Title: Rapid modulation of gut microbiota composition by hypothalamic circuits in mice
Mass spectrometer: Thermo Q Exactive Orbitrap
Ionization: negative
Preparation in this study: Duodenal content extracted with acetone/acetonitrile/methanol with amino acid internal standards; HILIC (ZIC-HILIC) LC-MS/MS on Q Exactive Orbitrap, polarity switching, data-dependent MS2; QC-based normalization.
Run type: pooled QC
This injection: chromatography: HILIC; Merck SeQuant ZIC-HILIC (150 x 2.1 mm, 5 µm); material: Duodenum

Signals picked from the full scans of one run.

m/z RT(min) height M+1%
237.0087 7.65 8.8e4 -
82.9465 7.65 7.4e4 -
84.9436 7.65 6.1e4 -
69.0094 7.65 5.8e4 -
242.0520 7.65 5.6e4 -
116.9299 7.65 5.5e4 -
191.0105 7.65 5.4e4 -
182.9980 7.71 1.9e5 -
295.6094 7.71 1.8e5 -
287.0079 7.71 1.5e5 -
273.0200 7.71 1.4e5 -
220.0184 7.71 1.0e5 -
138.8613 7.71 9.8e4 -
63.9926 7.71 5.2e4 -
112.0165 7.71 4.5e4 -
87.0094 7.76 5.4e5 -
690.3194 7.76 2.7e5 -
239.0774 7.76 2.0e5 -
118.0239 7.76 1.6e5 -
91.9905 7.76 1.5e5 -
127.0050 7.76 1.0e5 -
138.0208 7.76 1.0e5 -
254.9510 7.76 9.9e4 -
356.0657 7.76 8.0e4 -
256.9488 7.76 7.1e4 -
138.9718 7.76 6.8e4 -
122.0260 7.76 5.6e4 -
174.0178 7.82 6.4e5 -
302.9679 7.82 6.0e5 -
243.0622 7.82 5.9e5 -
304.9649 7.82 3.6e5 -
276.0358 7.82 2.2e5 -
336.9291 7.82 1.9e5 -
113.0257 7.82 1.7e5 -
338.9263 7.82 1.6e5 -
207.0516 7.82 1.4e5 -
349.0412 7.82 1.3e5 -
149.9924 7.82 7.5e4 -
265.0197 7.82 6.9e4 -
571.2893 7.87 6.2e5 -
227.1406 7.87 3.9e5 -
355.0096 7.87 3.1e5 -
321.0464 7.87 2.5e5 -
131.0726 7.87 9.4e4 -
182.9776 7.87 7.3e4 -
182.9231 7.87 5.5e4 -
766.5432 7.87 5.4e4 -
176.8440 7.87 5.2e4 -
71.0139 7.93 6.1e5 -
204.1247 7.93 5.1e5 -
245.9841 7.93 4.7e5 -
87.0094 7.93 4.1e5 -
399.2617 7.93 2.7e5 -
261.1274 7.93 1.7e5 -
296.9814 7.93 1.3e5 -
113.0006 7.93 1.1e5 -
197.0130 7.93 9.4e4 -
226.0127 7.93 7.6e4 -
253.0312 7.93 6.7e4 -
195.0517 7.98 5.3e5 -
204.0307 7.98 4.3e5 16
190.9293 7.98 2.4e5 -
149.0465 7.98 2.2e5 -
229.0063 7.98 1.5e5 -
187.9425 7.98 1.0e5 -
232.9318 7.98 9.5e4 -
146.9398 7.98 9.0e4 -
144.9246 7.98 7.0e4 -
443.2880 7.98 5.7e4 -
126.0209 7.98 5.5e4 -
114.9910 7.98 5.3e4 -
155.0109 8.03 5.2e5 -
220.0829 8.03 2.0e5 -
326.2086 8.03 1.4e5 -
510.3292 8.03 1.2e5 -
117.0571 8.03 7.0e4 -
499.2920 8.03 4.8e4 -
136.0357 8.03 4.7e4 -
82.9614 8.09 5.7e5 -
91.0285 8.09 1.4e5 -
500.3080 8.09 9.5e4 -
411.2612 8.15 1.6e5 -
824.5468 8.15 1.5e5 -
150.0241 8.15 1.2e5 -
542.3189 8.15 2.8e4 -
385.2456 8.20 4.2e5 22
256.0937 8.20 1.5e5 -
348.1929 8.20 9.9e4 -
161.0465 8.26 1.5e5 -
800.5469 8.26 1.4e5 -
514.3238 8.26 8.7e4 -
844.6086 8.26 3.2e4 -
344.2192 8.32 5.4e5 20
358.1984 8.32 4.8e5 -
174.0997 8.32 4.7e5 -
441.2719 8.32 1.8e5 -
143.0361 8.32 9.0e4 -
470.2980 8.32 6.1e4 -
406.1974 8.32 3.8e4 -
742.5406 8.32 3.5e4 -
293.1504 8.37 5.0e5 -
778.5636 8.37 2.1e5 -
332.1650 8.37 2.1e5 -
429.2722 8.37 1.1e5 -
313.1770 8.37 1.0e5 -
528.2818 8.37 7.9e4 -
248.1140 8.42 4.2e5 -
144.1041 8.42 3.1e5 -
334.1772 8.42 3.0e5 -
213.1249 8.42 2.6e5 -
188.0935 8.42 2.4e5 -
182.9975 8.42 1.7e5 -
571.3463 8.42 1.1e5 -
92.0350 8.42 4.7e4 -
303.2329 8.42 3.1e4 -
184.0753 8.47 6.3e5 -
180.0168 8.47 3.5e5 -
273.0198 8.47 1.9e5 -
238.1296 8.47 1.6e5 -
455.2473 8.47 1.6e5 -
140.0114 8.47 5.7e4 -
220.0830 8.53 3.9e5 -
255.0721 8.53 2.5e5 -
211.0939 8.53 2.4e5 -
186.0724 8.53 2.0e5 -
194.0944 8.53 1.7e5 -
122.0261 8.53 5.9e4 -
183.0052 8.53 5.9e4 -
90.9867 8.53 4.9e4 -
91.9903 8.53 3.2e4 -
357.2145 8.58 6.6e5 -
427.2563 8.58 5.7e5 27
383.2299 8.58 5.4e5 -
289.0694 8.58 5.2e5 -
227.1407 8.58 5.1e5 -
119.0362 8.58 5.0e5 -
415.2563 8.58 4.8e5 -
129.0207 8.58 4.4e5 -
527.3186 8.58 4.3e5 -
237.0255 8.58 4.1e5 -
261.1242 8.58 3.9e5 -
99.0096 8.58 3.3e5 -
101.0255 8.58 2.9e5 -
415.2199 8.58 2.5e5 -
120.0137 8.58 2.3e5 -
486.2926 8.58 2.2e5 -
456.2830 8.58 2.0e5 -
362.1754 8.58 1.9e5 -
454.2667 8.58 1.9e5 -
142.9997 8.58 1.9e5 -
154.9998 8.58 1.8e5 -
276.0173 8.58 1.8e5 -
111.0101 8.58 1.8e5 -
298.1772 8.58 1.6e5 -
412.2199 8.58 1.5e5 -
500.3084 8.58 1.5e5 -
449.2039 8.58 1.4e5 -
461.2406 8.58 1.3e5 -
112.0529 8.58 1.3e5 -
124.9927 8.58 1.2e5 -
142.9828 8.58 1.2e5 -
197.0132 8.58 1.1e5 -
228.9826 8.58 1.0e5 -
90.9937 8.58 9.6e4 -
96.0100 8.58 9.1e4 -
403.2014 8.58 8.9e4 -
557.3304 8.58 8.4e4 -
82.9465 8.58 7.3e4 -
239.0774 8.58 7.2e4 -
128.9609 8.58 7.1e4 -
85.0299 8.58 6.8e4 -
475.2200 8.58 6.3e4 -
134.0485 8.58 5.6e4 -
541.3348 8.58 5.3e4 -
457.2672 8.58 5.2e4 -
137.0368 8.58 5.1e4 -
84.9436 8.58 4.6e4 -
165.0428 8.58 4.5e4 -
544.2791 8.58 4.4e4 -
94.0121 8.58 4.2e4 -
68.9958 8.63 6.5e5 -
322.1541 8.63 5.7e5 -
86.0001 8.63 5.0e5 -
242.0521 8.63 4.8e5 -
358.1986 8.63 4.7e5 -
71.0139 8.63 3.6e5 -
296.6169 8.63 3.0e5 -
90.9810 8.63 2.9e5 -
407.2065 8.63 2.7e5 -
135.9722 8.63 2.3e5 -
80.9655 8.63 2.1e5 -
191.0205 8.63 1.9e5 -
187.9427 8.63 1.8e5 -
592.2256 8.63 1.6e5 -
130.9312 8.63 1.6e5 -
442.2672 8.63 1.5e5 -
84.9912 8.63 1.5e5 -
229.0063 8.63 1.3e5 -
168.9821 8.63 1.0e5 -
138.0209 8.63 8.9e4 -
